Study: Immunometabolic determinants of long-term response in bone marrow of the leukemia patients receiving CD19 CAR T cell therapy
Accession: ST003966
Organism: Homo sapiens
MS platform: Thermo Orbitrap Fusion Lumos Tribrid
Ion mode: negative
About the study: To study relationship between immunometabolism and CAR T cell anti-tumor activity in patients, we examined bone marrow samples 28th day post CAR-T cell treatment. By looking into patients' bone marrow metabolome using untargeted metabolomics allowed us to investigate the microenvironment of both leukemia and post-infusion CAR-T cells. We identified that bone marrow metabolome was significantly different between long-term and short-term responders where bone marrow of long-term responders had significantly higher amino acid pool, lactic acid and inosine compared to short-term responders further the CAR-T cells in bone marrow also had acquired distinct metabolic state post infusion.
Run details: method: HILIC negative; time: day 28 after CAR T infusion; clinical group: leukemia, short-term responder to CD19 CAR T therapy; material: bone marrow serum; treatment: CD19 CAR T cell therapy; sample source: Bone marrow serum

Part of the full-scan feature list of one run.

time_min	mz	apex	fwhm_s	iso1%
9.48	390.0413	3.3e5	3	12
9.48	412.0233	1.4e5	3	-
9.51	425.0810	1.4e5	3	-
9.53	173.9575	8.8e4	13	-
9.54	73.0295	6.2e5	5	-
9.56	307.1512	1.1e5	5	14
9.57	196.9943	1.4e5	15	-
9.57	96.9696	4.6e5	21	-
9.57	232.9247	3.6e5	12	-
9.57	194.9887	1.1e5	19	-
9.58	154.9474	1.9e5	14	-
9.58	223.0200	1.1e5	20	-
9.58	254.9608	9.1e4	17	-
9.59	172.9579	8.5e5	14	-
9.59	73.0294	6.1e5	5	-
9.59	174.9541	1.1e5	14	-
9.59	234.8722	7.9e4	45	-
9.60	210.9314	9.1e4	12	-
9.61	323.1461	2.0e5	3	13
9.61	208.9346	1.9e5	12	-
9.63	231.9786	2.4e5	49	-
9.63	240.8708	1.4e5	48	-
9.64	178.9727	1.4e5	19	-
9.64	299.0062	9.8e4	17	-
9.64	299.0299	8.1e4	16	-
9.65	237.8712	8.3e4	53	-
9.67	73.0295	5.9e5	3	-
9.72	485.1994	1.4e5	3	20
9.75	132.9963	8.9e4	16	-
9.79	124.1219	8.3e5	315	-
9.79	254.9486	1.8e5	19	-
9.79	184.0103	1.3e5	11	16
9.79	159.0150	1.2e5	13	-
9.80	236.9924	9.5e5	13	15
9.80	485.0496	3.3e5	6	48
9.80	119.0350	2.9e5	30	-
9.80	318.9830	2.3e5	8	29
9.80	460.9950	1.7e5	6	-
9.80	425.0409	1.5e5	9	-
9.80	336.9938	1.3e5	7	31
9.80	187.0100	1.2e5	11	-
9.80	445.0345	1.1e5	6	46
9.80	376.9873	1.1e5	10	22
9.80	329.0218	1.0e5	5	32
9.80	261.0288	1.0e5	9	14
9.80	461.9964	1.0e5	6	-
9.80	231.0362	9.6e4	14	14
9.80	313.0269	9.3e4	8	28
9.80	400.9862	9.2e4	11	39
9.80	462.9929	8.5e4	6	-
9.80	403.0407	8.3e4	7	-
9.81	283.0286	8.2e5	18	17
9.81	303.0225	5.1e5	12	27
9.81	397.0093	9.7e4	6	35
9.82	238.9815	9.0e4	17	-
9.84	359.0150	1.9e5	16	-
9.84	201.0313	1.3e5	12	-
9.85	121.0295	2.6e5	158	-
9.85	374.9875	2.0e5	15	-
9.85	285.0262	1.3e5	18	-
9.85	201.9576	1.1e5	14	-
9.91	410.9544	1.6e5	19	33
9.91	350.9329	1.4e5	19	-
9.91	285.9895	1.1e5	23	-
9.97	365.0319	1.2e5	24	-
9.98	260.9632	8.7e4	25	-
9.98	238.8701	8.6e4	53	-
10.00	115.0400	1.8e5	163	-
10.01	89.0268	1.9e5	30	-
10.06	124.0404	1.2e5	105	-
10.13	268.9421	4.7e5	59	-
10.13	314.9787	1.8e5	125	-
10.13	208.9210	1.2e5	66	-
10.17	195.0448	7.2e5	191	-
10.18	112.9888	1.4e5	13	-
10.18	112.9893	1.2e5	4	-
10.21	96.9696	2.3e5	8	-
10.22	121.0295	2.4e5	7	-
10.22	129.0557	2.2e5	3	-
10.22	230.9802	1.7e5	118	-
10.25	87.0088	1.8e5	4	-
10.26	73.0294	6.3e5	25	-
10.26	115.0400	1.7e5	8	-
10.27	119.0349	1.9e5	3	-
10.29	112.9890	1.0e5	3	-
10.32	96.9696	2.3e5	3	-
10.34	119.0349	2.2e5	5	-
10.37	87.0087	2.0e5	24	-
10.39	115.0400	1.7e5	5	-
10.40	96.9696	2.4e5	20	-
10.43	215.9600	1.4e5	36	-
10.45	101.0244	2.4e5	30	-
10.51	129.0557	2.2e5	17	-
10.52	234.9758	4.5e5	156	-
10.52	115.0400	1.8e5	15	-
10.58	124.0404	1.3e5	23	-
10.59	121.0295	2.4e5	21	-
10.59	141.0202	8.6e4	18	-
10.65	236.9713	1.8e5	156	-
10.65	141.0218	8.0e4	19	-
10.67	73.0296	5.9e5	3	-
10.68	121.0295	2.6e5	4	-
10.70	124.0403	1.2e5	3	-
10.73	96.9696	2.2e5	5	-
10.74	73.0296	5.9e5	5	-
10.77	119.0349	2.2e5	7	-
10.77	115.0400	1.9e5	8	-
10.78	96.9696	1.9e5	5	-
10.80	242.9664	9.7e4	64	-
10.83	240.9696	1.7e5	59	-
10.85	103.0402	3.0e5	3	-
10.85	121.0295	2.6e5	16	-
10.89	218.0063	4.2e5	63	-
11.00	217.0088	9.4e4	46	-
11.01	220.9959	1.4e5	55	-
11.02	119.0349	2.1e5	38	-
11.04	299.0061	6.0e5	79	10
11.04	374.9923	5.6e5	46	11
11.04	247.0136	1.0e5	87	-
11.04	174.9925	1.0e5	68	-
11.16	456.9958	1.5e5	48	19
11.17	390.9648	2.4e5	64	-
11.17	381.0093	2.0e5	89	-
11.22	129.0557	2.3e5	13	-
11.29	87.0087	2.0e5	36	-
11.31	103.0403	2.7e5	2	-
11.42	117.0557	9.7e4	256	-
11.43	129.0557	2.4e5	10	-
11.46	73.0297	5.9e5	2	-
11.49	87.0087	2.0e5	12	5
11.51	101.0244	2.6e5	17	-
11.51	119.0349	2.0e5	4	-
11.52	121.0295	2.7e5	33	-
11.57	129.0557	2.5e5	12	-
11.57	124.0404	1.4e5	101	10
11.57	151.0708	9.9e4	338	-
11.60	87.0087	2.0e5	10	-
11.65	103.0402	3.2e5	4	-
11.66	112.9878	1.9e5	5	-
11.66	112.9890	1.7e5	5	-
11.68	115.0400	2.1e5	53	-
11.69	171.1027	3.4e5	441	-
11.71	103.0403	3.0e5	3	-
11.73	157.0870	1.5e5	370	-
11.74	119.0349	2.1e5	13	-
11.75	122.0247	8.8e4	205	-
11.76	248.9604	1.2e5	46	-
11.80	115.0400	2.0e5	29	-
11.87	121.0295	2.8e5	31	-
11.87	129.0557	2.6e5	32	-
12.00	132.8678	1.0e5	55	-
12.04	178.9727	8.2e4	73	-
12.10	299.0299	1.0e5	77	-
12.11	96.9696	2.2e5	40	-
12.12	191.0198	4.8e5	219	-
12.12	171.0275	1.6e5	83	-
12.13	127.0012	9.5e4	178	-
12.15	89.0268	1.8e5	8	-
12.17	223.0200	1.3e5	93	-
12.21	96.9696	2.2e5	41	-
12.25	295.0048	8.6e4	84	-
12.33	116.9285	1.1e6	16	-
12.41	116.9287	1.2e6	2	-
12.41	273.8911	8.2e4	62	-
12.62	286.9508	1.0e5	71	-
13.03	272.8832	1.5e5	69	-
13.33	310.9022	4.1e5	105	-
13.33	374.8947	2.6e5	106	-
13.33	293.8911	1.6e5	107	-
13.33	314.8735	1.3e5	104	-
13.33	294.8884	1.2e5	89	-
13.33	311.9017	8.7e4	94	-
13.34	434.8616	1.3e5	95	-
13.37	336.9100	1.2e5	130	-
13.37	250.9816	1.0e5	116	-
13.43	195.9058	9.9e4	97	-
13.44	208.9346	7.7e5	125	-
13.44	194.9059	7.6e5	102	-
13.44	286.9120	3.9e5	98	-
13.44	210.9315	3.0e5	121	-
13.44	288.9090	1.8e5	93	-
13.46	370.8689	1.4e5	90	-
13.68	235.9536	8.4e4	117	-
13.74	256.9610	1.1e6	116	-
13.78	292.8915	8.4e5	110	-
13.78	334.9386	2.6e5	101	-
13.83	398.9310	1.0e5	106	-
13.93	316.9272	1.5e5	102	-
14.21	73.0296	8.6e5	2	-
14.32	113.9942	1.1e5	13	-
14.40	113.9942	1.3e5	4	-
14.44	113.9942	1.5e5	3	-
14.54	113.9942	1.8e5	7	-
14.55	313.1646	9.9e4	104	-
14.68	73.0294	8.9e5	47	-
14.73	113.9942	2.4e5	13	-
14.79	242.1762	4.8e5	107	-
14.79	182.0319	9.1e4	149	-
14.80	339.2000	8.9e5	104	-
14.80	236.1054	6.8e5	97	-
